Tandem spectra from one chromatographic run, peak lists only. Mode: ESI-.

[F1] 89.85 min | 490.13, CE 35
strong (>30%): 454.22
weak (<5%): 444.20 454.99 472.99

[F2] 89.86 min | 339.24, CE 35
strong (>30%): 321.22 323.23
medium (5-30%): 182.96 197.09 271.20 295.28 321.95
weak (<5%): 184.08 225.28 245.35 275.15 285.16 293.16 303.03 309.35

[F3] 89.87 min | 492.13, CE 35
strong (>30%): 454.16 456.21
medium (5-30%): 455.35 457.41 473.95
weak (<5%): 307.24 475.29 477.48

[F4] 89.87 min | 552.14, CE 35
strong (>30%): 221.81 455.26 456.36
medium (5-30%): 203.92 219.82 220.84 454.22 505.55 506.22 507.40 514.18 515.33 516.22 533.26 534.12
weak (<5%): 390.91 483.55 484.23 495.73 508.17 537.30 538.27

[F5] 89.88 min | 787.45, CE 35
strong (>30%): 456.21 457.25
medium (5-30%): 441.34 454.12 455.42 740.70 747.95 748.68 749.50 750.63 751.58
weak (<5%): 417.20 440.31 699.30 700.44 723.71 741.55 768.74

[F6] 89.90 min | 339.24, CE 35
strong (>30%): 182.95 321.31 323.34
medium (5-30%): 183.97 196.99 271.20 295.20
weak (<5%): 129.02 155.24 277.03 293.15 322.27

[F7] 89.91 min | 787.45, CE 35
strong (>30%): 456.23 457.25
medium (5-30%): 454.28 455.18 699.51 750.54 751.40 769.16
weak (<5%): 283.36 442.31 700.35 722.41 724.29 740.89 749.70

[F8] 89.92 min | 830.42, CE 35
strong (>30%): 500.13 670.96 766.06 788.27 791.55 793.18 794.35
medium (5-30%): 237.03 258.00 344.00 401.37 458.56 498.39 545.44 557.66 563.86 595.83 743.52 762.42 769.56 784.98 815.84

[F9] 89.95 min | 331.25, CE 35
strong (>30%): 313.27
medium (5-30%): 251.26 253.18 268.16 295.14
weak (<5%): 233.23 239.57 257.36 262.97 271.16 285.06 287.14

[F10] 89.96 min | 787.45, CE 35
strong (>30%): 456.17 457.14 699.48
medium (5-30%): 283.14 395.44 411.23 417.46 418.26 454.12 455.31 700.61 701.98 717.30 741.01 741.65 742.92 748.41 750.57 751.53
weak (<5%): 419.39 595.05 749.58

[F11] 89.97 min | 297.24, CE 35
strong (>30%): 183.09 253.25 261.94 279.36
medium (5-30%): 181.11 184.05 197.01 225.17 237.24 251.11 254.39 269.32 281.23
weak (<5%): 156.14 203.20 229.08 235.10 236.16 239.01 255.10 297.29

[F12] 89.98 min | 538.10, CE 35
strong (>30%): 491.17 499.55 500.23 502.14 519.35
medium (5-30%): 254.00 295.13 295.84 309.95 325.08 408.24 410.24 412.14 421.33 422.14 450.43 465.07 470.46 492.12 493.21 501.08 520.49

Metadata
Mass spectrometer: LTQ-FT (Thermo Fisher Scientific)
Sample: blank or medium control
Dataset: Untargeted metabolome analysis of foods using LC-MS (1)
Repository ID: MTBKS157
